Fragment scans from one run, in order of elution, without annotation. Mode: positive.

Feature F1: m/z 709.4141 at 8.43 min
strong [over 50%]: m/z 709.409	707.385
weak [up to 15%]: m/z 365.136	653.335	365.106	579.281	707.262	651.350	450.211	652.337	505.255	653.296	337.101	453.244	707.217	653.237	366.133	475.188	177.087	651.258	605.213	101.099	183.107	182.191	87.044	407.321	275.025	189.154

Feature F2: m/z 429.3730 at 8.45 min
strong [over 50%]: m/z 427.346
medium [15 to 50%]: m/z 97.065	393.343	177.168
weak [up to 15%]: m/z 95.087	427.273	315.306	163.141	227.124	271.195	426.333	94.078	261.199	375.393	107.071	177.096	243.171	173.087	322.262	409.340	183.118	229.192	159.113	177.129	413.345	269.271	355.281	368.341

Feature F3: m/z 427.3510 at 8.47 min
strong [over 50%]: m/z 427.350
medium [15 to 50%]: m/z 411.344
weak [up to 15%]: m/z 205.198	411.381	409.347	223.141	287.269	391.393	183.096	173.102	425.367	410.364	272.241	265.272	383.230	289.188	213.157	323.271	95.072	425.315	231.216	407.337	164.975	189.154	121.098	180.985	370.290	409.267

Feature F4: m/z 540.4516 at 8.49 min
strong [over 50%]: m/z 156.097	522.431	283.271	282.282	139.071	522.387	538.454	110.092	126.082	207.216	523.451	282.209
medium [15 to 50%]: m/z 111.080	282.236	283.301	501.350	476.166	350.281	437.362	493.456	127.061	537.534	108.082	281.197	311.226	393.369	138.094	385.383

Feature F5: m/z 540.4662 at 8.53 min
strong [over 50%]: m/z 540.460
medium [15 to 50%]: m/z 282.276
weak [up to 15%]: m/z 174.113	504.456	522.471	537.551	138.100	231.120	538.420	101.059	469.369	283.196	109.105	283.277	277.229	284.279	523.418	175.012	221.223	538.534	207.044	463.419	255.226	111.081	139.080	175.119	261.086	299.281

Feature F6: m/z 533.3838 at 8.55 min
strong [over 50%]: m/z 533.382
weak [up to 15%]: m/z 514.442	261.278	138.132	273.157	473.296	343.213	360.196	291.194	344.309	284.216	503.408	249.152	275.203	107.065	249.113	169.117	370.322	284.315	365.140	402.338	411.324	99.115	251.181	492.358	389.301	251.125	389.195

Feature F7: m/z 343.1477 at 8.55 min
strong [over 50%]: m/z 163.073
medium [15 to 50%]: m/z 105.029	164.079
weak [up to 15%]: m/z 341.195	164.050	203.179	340.984	341.078	163.042	341.362	321.812	324.287	291.176

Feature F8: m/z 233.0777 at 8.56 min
strong [over 50%]: m/z 233.078
weak [up to 15%]: m/z 233.138	233.270

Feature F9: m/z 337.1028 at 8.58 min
strong [over 50%]: m/z 337.104
weak [up to 15%]: m/z 223.208	120.128	151.081	320.193	169.104	335.164	128.108	107.083	284.289	198.178	128.091	156.131	321.307	304.290	335.031	184.153	212.221	334.224

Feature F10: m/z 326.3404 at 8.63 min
strong [over 50%]: m/z 326.342
weak [up to 15%]: m/z 133.086	242.235	201.200	269.122	255.194	185.112	139.081	255.228	167.140	309.124

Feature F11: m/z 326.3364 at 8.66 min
strong [over 50%]: m/z 326.339
weak [up to 15%]: m/z 145.102	116.108	324.318	261.109	177.169	258.102	183.828	286.231	236.031	199.960	323.930

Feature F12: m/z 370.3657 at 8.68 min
strong [over 50%]: m/z 295.340	368.333	350.328	368.780	353.364	125.096	269.233	352.343	368.163	165.158
medium [15 to 50%]: m/z 368.408	354.286	197.173

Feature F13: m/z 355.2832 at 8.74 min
strong [over 50%]: m/z 276.075	353.252	229.149	199.137
medium [15 to 50%]: m/z 313.169	335.177	291.231

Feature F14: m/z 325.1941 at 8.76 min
strong [over 50%]: m/z 325.198
medium [15 to 50%]: m/z 114.089	307.277
weak [up to 15%]: m/z 108.079	323.267	284.240	173.135	136.972	296.287	201.157

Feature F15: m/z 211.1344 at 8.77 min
strong [over 50%]: m/z 149.058	99.042
medium [15 to 50%]: m/z 175.109	133.099	150.065	193.085	194.125	108.077	129.053	193.117	85.064	105.029	113.051
weak [up to 15%]: m/z 176.085	149.037

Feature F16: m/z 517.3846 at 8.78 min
strong [over 50%]: m/z 233.115
medium [15 to 50%]: m/z 235.143	195.129	261.144	496.386
weak [up to 15%]: m/z 251.129	224.011	211.162	97.067	279.032	209.063	299.262	515.378	161.080	143.085	259.106	331.228	233.039	219.150	404.299	189.087	117.080	235.102	455.318	234.123	233.250	295.233

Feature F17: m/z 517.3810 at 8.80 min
strong [over 50%]: m/z 233.114	517.388
medium [15 to 50%]: m/z 234.116	233.086
weak [up to 15%]: m/z 515.333	107.077	443.334	354.217	515.439	261.128	175.150	251.117	256.307	233.047	432.194	299.030	176.196	514.943

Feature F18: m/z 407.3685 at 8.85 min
strong [over 50%]: m/z 203.182	255.214	97.093	331.236	199.158
medium [15 to 50%]: m/z 161.129	179.177	201.142	257.232	191.164	123.113	388.382	405.411	189.158	135.090	227.164	337.112	202.167	177.164	341.272	283.221	302.206	204.161	150.132	365.293	405.790

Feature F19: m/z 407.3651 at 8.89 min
strong [over 50%]: m/z 203.177	217.198
medium [15 to 50%]: m/z 270.231	147.120	111.107	175.142	266.150	161.131	109.069	257.223	98.977	325.287	215.168	340.243	387.331	243.216	273.249	229.195	334.286	95.080	160.134	217.173	205.179	269.224	203.088	347.227	277.178	204.177

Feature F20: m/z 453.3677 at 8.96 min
strong [over 50%]: m/z 453.363
medium [15 to 50%]: m/z 191.172	109.101	189.160	393.355	203.181	200.156	263.210
weak [up to 15%]: m/z 95.082	161.125	137.118	98.087	179.182	119.081	243.196	192.174	123.116	205.124	397.322	82.990	105.064	394.373	451.330	135.114	261.203	172.120	175.143	250.183

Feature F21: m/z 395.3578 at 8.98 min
strong [over 50%]: m/z 395.361
medium [15 to 50%]: m/z 227.173	173.129	161.135	377.323
weak [up to 15%]: m/z 393.344	255.211	337.095	297.250	157.099	199.150	159.108	243.215	153.166	276.257	375.360	378.352	171.119	119.082	275.275	393.309	176.156	109.103	333.299	179.180	393.415	151.094	221.118

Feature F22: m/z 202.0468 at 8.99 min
strong [over 50%]: m/z 202.048
weak [up to 15%]: m/z 183.148	156.042	167.143	87.031

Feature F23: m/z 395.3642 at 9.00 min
strong [over 50%]: m/z 105.073	159.112	140.148	158.103	189.158	225.155	177.185	173.132
medium [15 to 50%]: m/z 195.124	149.144	275.247	175.148	161.119	161.132	190.170	315.315	324.279	311.247	145.105	173.099	143.084	147.105	228.026	376.357	133.096	155.094	191.075	149.057

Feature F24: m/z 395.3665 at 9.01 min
strong [over 50%]: m/z 395.369
medium [15 to 50%]: m/z 105.069	133.100	213.161	337.100
weak [up to 15%]: m/z 377.330	161.138	145.100	393.312	187.135	159.116	313.274	199.130	337.287	153.164	199.148	133.083	325.274	96.088	322.255	289.288	110.096	247.224	335.146	255.184	95.089	125.132	191.182

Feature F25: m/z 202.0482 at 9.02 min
strong [over 50%]: m/z 202.051
weak [up to 15%]: m/z 87.023

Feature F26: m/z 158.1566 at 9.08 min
strong [over 50%]: m/z 139.114	141.095

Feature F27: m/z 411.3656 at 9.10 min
strong [over 50%]: m/z 411.362
medium [15 to 50%]: m/z 409.331	409.391	137.138
weak [up to 15%]: m/z 243.181	143.071	329.243	391.321	111.115	175.090	246.238	149.135	193.170	215.165	110.105	190.165	241.197	159.083	329.284	95.085	393.359	161.129	193.201	281.154	287.264	197.117	355.273	221.228

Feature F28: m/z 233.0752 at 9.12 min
strong [over 50%]: m/z 233.078
medium [15 to 50%]: m/z 162.322

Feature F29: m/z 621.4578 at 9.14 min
strong [over 50%]: m/z 621.457
medium [15 to 50%]: m/z 619.442
weak [up to 15%]: m/z 165.093	619.374	588.536	331.247	398.965	323.254	277.189	283.256	618.413	242.168	321.232	284.257	195.176	199.172	540.000	348.995	619.332	360.206	603.519	176.960	435.330	329.963	267.927	557.975	123.116	274.937

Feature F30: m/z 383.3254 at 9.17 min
strong [over 50%]: m/z 381.352
medium [15 to 50%]: m/z 161.088	367.284	247.246	139.153	159.121	366.369	312.310	279.271	163.148	227.182	338.318	338.335	111.095	165.157	365.237	189.155	97.066	363.368	323.194
weak [up to 15%]: m/z 247.282

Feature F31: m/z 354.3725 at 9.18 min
strong [over 50%]: m/z 354.371
weak [up to 15%]: m/z 143.105	294.286	222.061	295.911	337.189	281.118

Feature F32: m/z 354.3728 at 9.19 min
strong [over 50%]: m/z 354.372
weak [up to 15%]: m/z 141.168	88.077	352.357	214.137	176.115	102.086	182.098	222.049	350.223

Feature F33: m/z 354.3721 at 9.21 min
strong [over 50%]: m/z 354.375
weak [up to 15%]: m/z 222.039	125.004	270.263	335.222	173.154	105.075	278.228	129.155	337.245	338.332

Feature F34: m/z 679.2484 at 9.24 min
strong [over 50%]: m/z 365.135
medium [15 to 50%]: m/z 283.264	337.104	366.147
weak [up to 15%]: m/z 284.241	676.609	676.521	677.584	338.096	677.523	338.114	267.125	157.102	338.055	365.049	676.475	368.245	283.207	335.183	284.267	363.217	243.098	399.341	337.042	664.393	183.103	359.286	661.511

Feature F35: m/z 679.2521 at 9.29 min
strong [over 50%]: m/z 365.138
medium [15 to 50%]: m/z 337.105	283.259	366.133
weak [up to 15%]: m/z 676.598	338.101	284.251	677.619	677.517	676.531	367.116	87.041	233.153	421.316	351.214	364.756	676.446	111.090	387.292	169.106	337.219	378.117	407.237	659.501	339.099	677.475	345.186	383.103

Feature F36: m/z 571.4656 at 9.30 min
strong [over 50%]: m/z 411.356
medium [15 to 50%]: m/z 412.366
weak [up to 15%]: m/z 413.384	261.150	569.566	569.523	207.148	198.144	429.337	411.224	365.143	536.462	193.179	413.316	111.089	286.309	365.116	157.124	251.200	412.266	262.255	204.143	390.224	384.313	181.120	568.436	293.126	533.497

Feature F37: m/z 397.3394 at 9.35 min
strong [over 50%]: m/z 395.368
medium [15 to 50%]: m/z 261.263	337.108	159.109	395.113	395.287	239.169	338.118	247.236	337.077	160.118
weak [up to 15%]: m/z 135.055	175.113	95.071	248.246	227.153	195.127	225.115	133.100	172.115	213.149	255.205	263.273	378.331	391.937	199.152	367.310	285.228

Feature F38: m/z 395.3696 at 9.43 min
strong [over 50%]: m/z 393.355	162.133	173.132	377.334	157.099	171.116	81.063	151.149	160.091	335.282	121.100	328.303	378.307	163.111	290.280	393.200	108.087	159.116
medium [15 to 50%]: m/z 137.135	161.139	375.384	393.406	159.086	109.102	199.150	328.126	123.115	271.225

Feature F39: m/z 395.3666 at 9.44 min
strong [over 50%]: m/z 109.100	337.118	393.331
medium [15 to 50%]: m/z 81.071	235.240	133.103	337.344	187.110	199.151	337.085	199.170	179.196	177.117	289.290	173.129	241.188	255.202	377.330	157.107	181.197	201.118	126.135	254.191	217.127	165.150	131.098	256.205	257.218

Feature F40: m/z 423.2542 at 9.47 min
strong [over 50%]: m/z 293.113	180.985
medium [15 to 50%]: m/z 367.191	350.144	141.119	311.130	356.309	237.003	180.956	198.998	337.062	333.193	253.201	294.101	297.271	245.226	203.174	311.052	133.081	195.194	353.079	197.193	407.405	237.063	253.273	408.177	421.346
weak [up to 15%]: m/z 407.924

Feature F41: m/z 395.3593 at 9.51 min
strong [over 50%]: m/z 395.365
medium [15 to 50%]: m/z 199.151	145.101	213.164	147.114	290.296	393.349	173.115	377.275	107.090	117.069
weak [up to 15%]: m/z 179.157	337.112	270.061	334.299	95.086	165.097	283.241	359.229	159.116	301.273	255.218	131.088	242.183	151.154	166.162	173.136	162.129

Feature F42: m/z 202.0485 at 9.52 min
strong [over 50%]: m/z 202.045
weak [up to 15%]: m/z 184.142	167.059	178.950

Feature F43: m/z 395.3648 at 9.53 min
strong [over 50%]: m/z 337.092	377.318	215.192	97.097	261.255	159.114	379.309	159.093	266.073	173.099	145.109	177.156	247.245	337.119	176.156	337.056
medium [15 to 50%]: m/z 283.249	377.373	157.093	119.086	185.141

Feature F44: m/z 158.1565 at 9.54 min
strong [over 50%]: m/z 158.154
medium [15 to 50%]: m/z 141.044

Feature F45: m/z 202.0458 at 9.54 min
strong [over 50%]: m/z 202.049
weak [up to 15%]: m/z 184.139

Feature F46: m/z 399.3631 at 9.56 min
strong [over 50%]: m/z 399.362
weak [up to 15%]: m/z 191.182	161.130	397.377	97.068	303.298	135.126	397.318	243.200	161.094	230.081	260.207	299.167	331.344	342.332	382.352	177.120	297.259	339.103	338.116	186.126	381.227	121.090	397.285	381.142	382.732	149.114

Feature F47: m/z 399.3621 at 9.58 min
strong [over 50%]: m/z 399.362
weak [up to 15%]: m/z 397.361	370.934	81.070	191.177	233.235	273.212	338.259	205.201	227.180	397.329	156.093	397.225	177.123	219.178	109.048	109.070	289.286	341.321	95.081	303.312	397.387	303.288	304.322	379.150	381.297	125.135	337.090

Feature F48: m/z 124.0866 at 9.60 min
strong [over 50%]: m/z 124.087
weak [up to 15%]: m/z 115.870

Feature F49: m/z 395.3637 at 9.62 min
strong [over 50%]: m/z 133.103	187.148	95.087	189.171	146.105	236.158	257.306	375.235	81.066	159.105	253.149
medium [15 to 50%]: m/z 227.188	91.064	180.177	184.997	145.076	151.097	239.062	377.290	312.885	393.349	377.322	337.099	93.059	338.107	380.240
weak [up to 15%]: m/z 378.137

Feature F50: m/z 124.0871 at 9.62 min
strong [over 50%]: m/z 124.087
weak [up to 15%]: m/z 124.055	123.093	123.973	124.162

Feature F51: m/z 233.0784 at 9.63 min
strong [over 50%]: m/z 233.075
medium [15 to 50%]: m/z 215.152	190.877

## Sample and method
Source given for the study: environmental samples
Instrument: maXis
Study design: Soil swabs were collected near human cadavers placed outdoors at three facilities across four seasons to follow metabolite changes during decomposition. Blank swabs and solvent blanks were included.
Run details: treatment: cadaver decomposition; method: reverse phase C18, positive ESI, maXis II; setting: semi-arid steppe facility; material: soil swab near human cadaver
Study: Postmortem interval prediction using metabolomics - Soil samples during body decomposition
MassIVE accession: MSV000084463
